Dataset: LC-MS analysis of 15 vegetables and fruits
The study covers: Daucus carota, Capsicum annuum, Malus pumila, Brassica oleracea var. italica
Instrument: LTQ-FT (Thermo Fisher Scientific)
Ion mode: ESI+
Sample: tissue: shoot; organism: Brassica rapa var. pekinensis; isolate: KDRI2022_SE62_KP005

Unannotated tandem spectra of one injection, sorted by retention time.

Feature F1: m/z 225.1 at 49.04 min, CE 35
ion 207.0: 999

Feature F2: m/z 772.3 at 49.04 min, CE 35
ion 334.4: 33, ion 351.1: 68, ion 368.8: 144, ion 380.0: 29, ion 467.1: 25, ion 478.6: 26, ion 485.0: 38, ion 531.0: 999, ion 577.0: 21, ion 625.5: 27, ion 666.4: 82, ion 683.0: 36, ion 684.4: 83, ion 685.6: 31, ion 690.9: 56, ion 699.6: 45, ion 724.3: 30, ion 725.3: 21, ion 728.3: 32, ion 735.6: 22, ion 754.1: 128, ion 757.7: 56

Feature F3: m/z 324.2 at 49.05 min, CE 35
ion 212.0: 34, ion 268.1: 999

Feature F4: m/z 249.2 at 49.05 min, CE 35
ion 100.8: 43, ion 114.3: 53, ion 114.9: 255, ion 116.9: 131, ion 172.9: 999, ion 174.1: 24, ion 174.8: 68, ion 193.1: 48, ion 203.1: 46, ion 207.9: 23, ion 217.0: 262, ion 221.1: 41, ion 231.1: 155

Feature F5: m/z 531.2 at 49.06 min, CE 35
ion 175.1: 100, ion 176.0: 54, ion 207.0: 704, ion 208.0: 437, ion 220.2: 22, ion 285.3: 26, ion 351.1: 154, ion 352.1: 327, ion 360.2: 41, ion 369.0: 431, ion 370.0: 999, ion 400.8: 30, ion 435.4: 54, ion 460.3: 35, ion 473.3: 71, ion 482.2: 59, ion 486.6: 61, ion 491.3: 28, ion 508.6: 24, ion 510.5: 53, ion 514.2: 123, ion 516.5: 24, ion 523.7: 56

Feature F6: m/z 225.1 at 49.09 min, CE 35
ion 207.0: 999

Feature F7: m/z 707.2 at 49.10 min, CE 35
ion 207.1: 306, ion 238.9: 32, ion 285.6: 34, ion 339.1: 745, ion 341.2: 24, ion 351.0: 231, ion 352.4: 24, ion 369.1: 999, ion 379.3: 57, ion 383.2: 32, ion 478.0: 34, ion 495.4: 65, ion 517.2: 34, ion 525.5: 32, ion 537.2: 107, ion 545.3: 54, ion 562.0: 26, ion 565.2: 32, ion 572.9: 34, ion 577.2: 81, ion 592.1: 38, ion 593.3: 48, ion 594.7: 55, ion 671.3: 27, ion 677.3: 45, ion 688.4: 80, ion 689.3: 234, ion 696.8: 176

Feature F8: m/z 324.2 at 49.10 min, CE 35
ion 212.1: 36, ion 268.1: 999

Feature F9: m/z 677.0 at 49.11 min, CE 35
ion 229.1: 177, ion 285.1: 200, ion 301.7: 318, ion 308.8: 392, ion 342.9: 329, ion 358.9: 231, ion 391.7: 527, ion 419.6: 204, ion 427.3: 391, ion 428.1: 195, ion 465.4: 301, ion 470.1: 186, ion 473.4: 213, ion 514.8: 999, ion 516.2: 204, ion 542.5: 337, ion 553.4: 287, ion 579.2: 330, ion 582.3: 302, ion 614.5: 221, ion 632.4: 177, ion 635.4: 391, ion 639.0: 214, ion 640.2: 462, ion 658.3: 680, ion 659.1: 213, ion 667.4: 556, ion 668.4: 421

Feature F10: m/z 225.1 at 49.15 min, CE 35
ion 207.0: 999

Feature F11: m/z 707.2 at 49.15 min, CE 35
ion 207.1: 299, ion 275.0: 28, ion 315.2: 39, ion 321.3: 176, ion 333.2: 20, ion 339.0: 557, ion 351.0: 71, ion 365.0: 25, ion 369.1: 999, ion 467.1: 20, ion 521.2: 31, ion 524.9: 25, ion 544.6: 52, ion 545.3: 43, ion 601.1: 43, ion 609.1: 45, ion 640.9: 27, ion 675.2: 83, ion 688.3: 89, ion 689.3: 91

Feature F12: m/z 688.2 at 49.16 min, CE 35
ion 207.0: 28, ion 219.1: 177, ion 247.2: 22, ion 263.1: 46, ion 279.1: 51, ion 291.1: 35, ion 309.2: 145, ion 323.2: 62, ion 341.1: 999, ion 393.2: 21, ion 407.1: 38, ion 425.0: 60, ion 549.1: 221, ion 566.9: 115, ion 636.5: 23, ion 669.5: 43

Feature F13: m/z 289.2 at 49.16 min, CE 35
ion 147.9: 52, ion 160.0: 25, ion 176.0: 121, ion 243.1: 999, ion 244.1: 23, ion 274.2: 67

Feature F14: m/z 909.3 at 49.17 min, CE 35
ion 298.9: 243, ion 342.1: 222, ion 446.4: 186, ion 451.2: 250, ion 499.2: 151, ion 607.3: 115, ion 619.4: 267, ion 652.1: 106, ion 681.3: 676, ion 685.4: 222, ion 698.4: 314, ion 715.4: 461, ion 724.1: 225, ion 732.8: 484, ion 746.3: 442, ion 748.6: 178, ion 754.4: 213, ion 773.2: 160, ion 779.4: 88, ion 790.8: 233, ion 801.5: 106, ion 833.8: 999, ion 846.2: 106, ion 864.6: 743, ion 873.1: 321, ion 891.2: 453, ion 896.0: 142

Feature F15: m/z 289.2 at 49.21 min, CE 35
ion 148.0: 41, ion 160.0: 25, ion 175.9: 115, ion 243.1: 999, ion 244.1: 33, ion 274.1: 69

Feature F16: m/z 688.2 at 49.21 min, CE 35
ion 219.0: 192, ion 263.0: 41, ion 279.1: 96, ion 291.2: 52, ion 309.0: 120, ion 323.2: 73, ion 325.2: 23, ion 341.1: 999, ion 425.0: 56, ion 549.1: 240, ion 566.4: 36, ion 567.1: 54

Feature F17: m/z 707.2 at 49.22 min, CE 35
ion 207.1: 319, ion 261.1: 21, ion 291.1: 20, ion 321.0: 81, ion 326.7: 29, ion 332.8: 23, ion 339.0: 380, ion 351.1: 92, ion 369.1: 999, ion 535.0: 37, ion 545.1: 35, ion 551.6: 40, ion 662.8: 59, ion 688.5: 45, ion 689.2: 51, ion 690.0: 87

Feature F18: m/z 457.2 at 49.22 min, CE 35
ion 151.1: 115, ion 165.1: 139, ion 191.1: 84, ion 192.9: 83, ion 209.0: 999, ion 252.1: 49, ion 263.0: 95, ion 273.1: 50, ion 281.2: 122, ion 285.0: 40, ion 293.4: 337, ion 294.4: 374, ion 295.2: 233, ion 298.7: 51, ion 323.1: 139, ion 325.4: 123, ion 339.0: 53, ion 348.3: 166, ion 368.9: 54, ion 395.1: 123, ion 399.6: 46, ion 403.5: 44, ion 411.4: 46, ion 412.2: 49, ion 421.1: 98, ion 424.9: 76, ion 439.2: 424, ion 447.9: 62

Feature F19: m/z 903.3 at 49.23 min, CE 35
ion 304.9: 225, ion 350.9: 250, ion 355.0: 380, ion 455.2: 111, ion 457.3: 150, ion 480.1: 194, ion 498.8: 205, ion 517.1: 677, ion 534.9: 737, ion 651.3: 111, ion 676.3: 438, ion 751.4: 213, ion 772.5: 335, ion 790.5: 288, ion 841.4: 262, ion 854.9: 885, ion 866.8: 999, ion 870.5: 129, ion 871.4: 913, ion 879.7: 713, ion 884.3: 460, ion 885.2: 587, ion 888.5: 250

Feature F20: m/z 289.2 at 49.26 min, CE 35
ion 148.0: 46, ion 160.0: 23, ion 176.0: 117, ion 243.1: 999, ion 244.1: 25, ion 274.1: 64

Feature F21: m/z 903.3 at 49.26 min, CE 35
ion 301.4: 159, ion 368.9: 210, ion 384.8: 79, ion 397.3: 84, ion 501.2: 238, ion 535.3: 68, ion 547.2: 63, ion 601.3: 129, ion 663.2: 128, ion 677.7: 75, ion 731.6: 182, ion 735.5: 191, ion 737.2: 183, ion 753.3: 194, ion 827.7: 189, ion 838.8: 75, ion 848.5: 425, ion 854.9: 994, ion 859.6: 98, ion 867.1: 374, ion 875.1: 386, ion 884.3: 457, ion 885.0: 999

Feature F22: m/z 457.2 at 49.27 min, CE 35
ion 151.0: 170, ion 165.1: 161, ion 175.1: 26, ion 187.0: 26, ion 191.1: 43, ion 193.1: 31, ion 193.9: 28, ion 209.1: 999, ion 263.0: 53, ion 275.0: 26, ion 293.2: 282, ion 294.2: 96, ion 295.3: 206, ion 305.3: 34, ion 323.3: 78, ion 341.1: 62, ion 353.8: 35, ion 369.1: 29, ion 374.0: 58, ion 379.3: 33, ion 382.2: 23, ion 383.5: 35, ion 393.1: 29, ion 403.0: 36, ion 421.1: 55, ion 437.2: 23, ion 439.1: 265, ion 448.1: 75

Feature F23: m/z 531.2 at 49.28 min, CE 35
ion 175.0: 143, ion 206.9: 999, ion 225.0: 27, ion 337.1: 22, ion 351.1: 298, ion 355.0: 28, ion 369.1: 661, ion 415.3: 33, ion 485.8: 42, ion 513.1: 295

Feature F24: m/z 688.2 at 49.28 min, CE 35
ion 207.0: 21, ion 219.1: 179, ion 263.2: 37, ion 279.1: 80, ion 309.0: 122, ion 323.2: 67, ion 325.2: 26, ion 341.2: 999, ion 407.1: 29, ion 440.3: 20, ion 549.1: 217, ion 566.8: 138, ion 670.2: 47, ion 676.0: 30

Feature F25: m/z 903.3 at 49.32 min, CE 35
ion 291.2: 379, ion 293.0: 210, ion 305.1: 75, ion 339.2: 63, ion 351.0: 208, ion 354.8: 307, ion 369.1: 415, ion 381.0: 45, ion 469.2: 99, ion 472.8: 242, ion 487.2: 128, ion 499.1: 104, ion 511.0: 92, ion 516.8: 265, ion 517.4: 213, ion 526.4: 116, ion 535.2: 225, ion 723.3: 69, ion 745.1: 92, ion 819.0: 87, ion 841.8: 169, ion 849.7: 326, ion 854.9: 455, ion 855.5: 210, ion 866.8: 691, ion 871.4: 639, ion 885.0: 999

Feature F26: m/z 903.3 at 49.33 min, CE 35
ion 322.2: 264, ion 339.0: 281, ion 340.0: 264, ion 369.3: 541, ion 370.1: 999, ion 396.8: 221, ion 399.4: 412, ion 437.1: 234, ion 487.0: 427, ion 499.4: 427, ion 530.3: 175, ion 535.3: 309, ion 559.3: 933, ion 585.1: 337, ion 720.6: 325, ion 730.1: 536, ion 740.4: 189, ion 741.6: 219, ion 742.4: 368, ion 765.4: 674, ion 774.7: 368, ion 827.4: 279, ion 858.3: 458, ion 868.0: 629, ion 869.6: 322, ion 871.6: 603, ion 886.2: 679

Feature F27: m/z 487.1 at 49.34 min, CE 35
ion 307.1: 20, ion 323.2: 56, ion 335.1: 68, ion 353.1: 130, ion 457.1: 141, ion 469.1: 999

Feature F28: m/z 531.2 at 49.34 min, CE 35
ion 175.0: 146, ion 207.0: 999, ion 225.1: 27, ion 333.2: 21, ion 351.1: 260, ion 369.0: 821, ion 486.1: 38, ion 513.1: 234

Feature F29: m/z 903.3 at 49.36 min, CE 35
ion 301.6: 154, ion 331.2: 327, ion 481.4: 207, ion 517.9: 363, ion 674.2: 208, ion 695.9: 223, ion 739.2: 125, ion 753.8: 147, ion 774.5: 72, ion 823.6: 491, ion 832.1: 80, ion 842.2: 155, ion 854.9: 200, ion 858.3: 125, ion 859.8: 220, ion 860.4: 941, ion 865.0: 539, ion 866.1: 389, ion 867.1: 287, ion 867.7: 290, ion 877.1: 177, ion 885.9: 999

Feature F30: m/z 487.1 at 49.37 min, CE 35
ion 323.2: 57, ion 335.1: 77, ion 353.1: 148, ion 371.1: 20, ion 457.1: 138, ion 469.1: 999

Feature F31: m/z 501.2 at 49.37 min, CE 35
ion 144.8: 53, ion 177.0: 832, ion 307.0: 88, ion 321.0: 269, ion 325.3: 37, ion 338.5: 82, ion 339.1: 999, ion 367.2: 672, ion 372.2: 39, ion 385.3: 33, ion 404.6: 28, ion 421.1: 35, ion 437.3: 30, ion 459.8: 23, ion 465.2: 52, ion 469.3: 72, ion 474.0: 22, ion 483.1: 101, ion 484.1: 23

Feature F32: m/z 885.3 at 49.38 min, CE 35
ion 314.9: 99, ion 337.3: 149, ion 351.0: 184, ion 368.6: 305, ion 369.3: 471, ion 375.3: 100, ion 499.2: 191, ion 503.5: 184, ion 517.1: 999, ion 529.1: 209, ion 547.3: 92, ion 659.5: 95, ion 681.3: 99, ion 704.5: 83, ion 722.9: 97, ion 750.9: 180, ion 759.1: 99, ion 803.4: 196, ion 841.2: 118, ion 849.4: 188, ion 852.7: 112, ion 853.3: 243, ion 854.3: 85, ion 855.0: 112, ion 859.9: 127, ion 865.0: 119, ion 866.3: 290, ion 867.2: 430

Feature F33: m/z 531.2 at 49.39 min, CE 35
ion 175.1: 82, ion 207.0: 999, ion 350.6: 47, ion 351.2: 243, ion 355.0: 33, ion 369.0: 645, ion 397.2: 27, ion 486.1: 28, ion 501.1: 22, ion 512.5: 29, ion 513.1: 269, ion 521.8: 32

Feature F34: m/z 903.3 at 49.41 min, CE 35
ion 355.3: 797, ion 370.3: 891, ion 419.4: 323, ion 455.6: 199, ion 504.6: 299, ion 518.0: 335, ion 529.0: 485, ion 587.3: 90, ion 631.0: 186, ion 647.5: 158, ion 739.4: 353, ion 740.9: 227, ion 766.5: 999, ion 798.3: 119, ion 829.8: 268, ion 841.2: 254, ion 844.1: 337, ion 866.4: 159, ion 867.9: 610, ion 870.9: 364, ion 872.6: 958, ion 885.0: 694, ion 886.0: 701, ion 886.7: 146

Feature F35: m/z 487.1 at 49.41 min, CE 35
ion 321.2: 27, ion 323.2: 61, ion 325.2: 21, ion 335.2: 101, ion 353.2: 158, ion 457.2: 139, ion 469.2: 999

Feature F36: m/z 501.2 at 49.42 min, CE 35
ion 177.0: 614, ion 213.0: 22, ion 231.1: 35, ion 279.1: 22, ion 307.1: 31, ion 321.0: 225, ion 325.2: 27, ion 339.0: 999, ion 347.0: 31, ion 367.1: 499, ion 409.7: 28, ion 455.3: 22, ion 469.2: 36, ion 470.6: 22, ion 483.3: 120

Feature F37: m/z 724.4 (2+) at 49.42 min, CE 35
ion 284.0: 136, ion 397.1: 166, ion 524.4: 155, ion 538.5: 164, ion 607.3: 108, ion 609.5: 256, ion 615.5: 74, ion 623.3: 999, ion 623.9: 589, ion 668.1: 78, ion 671.4: 123, ion 679.9: 897, ion 680.5: 264, ion 696.4: 85, ion 712.4: 144, ion 734.6: 82, ion 752.4: 88, ion 809.3: 149, ion 924.5: 324, ion 925.4: 77, ion 937.4: 77, ion 962.5: 139, ion 1051.4: 161, ion 1052.4: 73, ion 1091.7: 125, ion 1108.4: 212, ion 1109.5: 119, ion 1164.6: 100

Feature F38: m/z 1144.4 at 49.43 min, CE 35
ion 701.4: 240, ion 724.5: 391, ion 725.1: 126, ion 733.4: 685, ion 756.2: 110, ion 870.1: 261, ion 925.3: 583, ion 1037.8: 547, ion 1062.5: 999, ion 1107.4: 122, ion 1111.0: 685, ion 1112.0: 705, ion 1113.9: 375, ion 1115.8: 359, ion 1125.5: 305

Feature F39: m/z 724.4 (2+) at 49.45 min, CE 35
ion 304.4: 47, ion 322.3: 51, ion 524.2: 220, ion 526.5: 76, ion 583.1: 50, ion 601.3: 50, ion 608.4: 58, ion 609.6: 52, ion 623.5: 999, ion 666.1: 95, ion 671.4: 64, ion 679.8: 464, ion 680.4: 414, ion 696.0: 169, ion 697.1: 52, ion 706.0: 135, ion 712.3: 58, ion 752.5: 69, ion 809.4: 130, ion 849.6: 60, ion 924.4: 167, ion 925.7: 54, ion 962.5: 54, ion 963.6: 76, ion 995.3: 79, ion 1051.8: 104, ion 1108.5: 224, ion 1109.3: 83

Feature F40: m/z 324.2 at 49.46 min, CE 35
ion 212.1: 27, ion 268.1: 999

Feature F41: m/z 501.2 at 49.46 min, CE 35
ion 145.0: 49, ion 177.0: 847, ion 231.2: 20, ion 307.2: 78, ion 321.0: 206, ion 325.0: 68, ion 335.2: 25, ion 336.2: 22, ion 339.0: 999, ion 347.0: 20, ion 367.2: 670, ion 372.1: 23, ion 387.1: 44, ion 409.2: 72, ion 447.4: 49, ion 455.1: 78, ion 465.3: 41, ion 469.1: 40, ion 473.0: 39, ion 477.6: 28, ion 483.3: 199, ion 484.4: 45, ion 486.0: 23

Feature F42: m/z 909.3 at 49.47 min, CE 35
ion 478.4: 150, ion 487.4: 192, ion 489.5: 412, ion 499.4: 143, ion 513.2: 222, ion 643.1: 158, ion 668.1: 218, ion 693.1: 412, ion 712.2: 186, ion 715.3: 999, ion 726.4: 795, ion 729.3: 107, ion 786.3: 303, ion 806.5: 726, ion 817.6: 134, ion 849.0: 204, ion 867.7: 142, ion 869.7: 107, ion 891.5: 511, ion 909.5: 226

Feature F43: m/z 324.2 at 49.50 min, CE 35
ion 212.1: 27, ion 268.1: 999

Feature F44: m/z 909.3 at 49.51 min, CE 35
ion 280.9: 300, ion 359.1: 243, ion 469.3: 176, ion 494.5: 243, ion 495.3: 131, ion 515.1: 277, ion 516.2: 122, ion 531.3: 231, ion 543.3: 299, ion 545.1: 197, ion 594.4: 309, ion 607.1: 703, ion 678.7: 247, ion 685.4: 86, ion 714.9: 216, ion 725.6: 119, ion 727.8: 268, ion 747.1: 142, ion 749.7: 523, ion 815.0: 176, ion 827.4: 131, ion 844.5: 142, ion 860.8: 232, ion 861.9: 231, ion 870.0: 631, ion 881.3: 299, ion 891.1: 999, ion 909.2: 221

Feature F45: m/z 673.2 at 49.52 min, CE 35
ion 221.5: 378, ion 247.3: 346, ion 250.2: 346, ion 286.0: 154, ion 300.2: 233, ion 362.2: 287, ion 364.9: 187, ion 384.4: 267, ion 413.3: 457, ion 424.3: 143, ion 444.8: 108, ion 463.1: 255, ion 491.1: 267, ion 492.3: 188, ion 518.3: 97, ion 525.2: 681, ion 527.0: 250, ion 530.7: 434, ion 582.9: 999, ion 613.5: 145, ion 618.5: 357, ion 627.8: 250, ion 630.0: 142, ion 645.0: 316, ion 654.8: 428, ion 655.4: 209, ion 658.2: 111

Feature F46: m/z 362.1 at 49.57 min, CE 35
ion 130.0: 40, ion 132.0: 60, ion 144.1: 23, ion 154.0: 218, ion 159.0: 120, ion 160.0: 504, ion 162.0: 27, ion 169.0: 40, ion 171.0: 605, ion 175.0: 497, ion 176.1: 74, ion 188.0: 32, ion 189.1: 415, ion 215.1: 249, ion 219.1: 47, ion 233.0: 646, ion 257.1: 22, ion 275.1: 218, ion 287.1: 84, ion 288.2: 454, ion 289.1: 999, ion 290.2: 169, ion 299.0: 48, ion 301.2: 31, ion 316.2: 36, ion 321.1: 22, ion 344.3: 55, ion 345.1: 52

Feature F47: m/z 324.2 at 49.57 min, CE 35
ion 212.0: 31, ion 268.1: 999

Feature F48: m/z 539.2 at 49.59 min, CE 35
ion 161.0: 211, ion 189.0: 70, ion 205.2: 54, ion 212.8: 78, ion 227.2: 82, ion 231.3: 63, ion 233.1: 119, ion 237.0: 77, ion 255.1: 73, ion 273.2: 418, ion 289.3: 58, ion 291.1: 999, ion 306.9: 62, ion 315.0: 55, ion 357.3: 64, ion 359.1: 85, ion 381.4: 54, ion 407.4: 51, ion 421.0: 67, ion 478.2: 53, ion 481.2: 58, ion 492.7: 71, ion 495.2: 104, ion 507.2: 58, ion 521.1: 552, ion 522.0: 77, ion 527.5: 63, ion 530.1: 91

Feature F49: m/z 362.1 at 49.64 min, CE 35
ion 129.9: 31, ion 131.9: 30, ion 144.0: 29, ion 154.0: 230, ion 159.0: 126, ion 159.9: 521, ion 162.1: 27, ion 169.0: 92, ion 171.0: 607, ion 174.9: 473, ion 176.0: 71, ion 188.0: 40, ion 189.0: 483, ion 201.1: 28, ion 215.0: 236, ion 219.0: 32, ion 233.1: 574, ion 275.2: 203, ion 287.2: 55, ion 288.1: 388, ion 289.1: 999, ion 290.2: 121, ion 299.1: 38, ion 301.2: 29, ion 316.2: 50, ion 318.1: 22, ion 344.2: 24, ion 345.1: 25

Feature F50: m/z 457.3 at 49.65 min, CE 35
ion 209.0: 29, ion 363.3: 21, ion 370.4: 30, ion 395.2: 24, ion 397.3: 34, ion 411.0: 37, ion 413.2: 999, ion 414.0: 52, ion 416.2: 22, ion 421.4: 30, ion 439.2: 130, ion 440.3: 20, ion 448.0: 148

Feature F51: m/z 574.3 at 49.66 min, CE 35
ion 185.1: 124, ion 207.0: 130, ion 255.1: 134, ion 268.2: 104, ion 275.4: 141, ion 291.2: 340, ion 311.4: 166, ion 315.3: 76, ion 321.3: 140, ion 328.4: 84, ion 347.4: 96, ion 365.1: 132, ion 439.1: 84, ion 452.3: 92, ion 453.1: 119, ion 455.3: 80, ion 465.9: 182, ion 511.4: 203, ion 520.9: 383, ion 529.3: 126, ion 538.9: 999, ion 541.8: 539, ion 552.0: 233, ion 555.1: 144, ion 556.1: 394, ion 557.2: 174, ion 561.8: 360, ion 565.8: 175
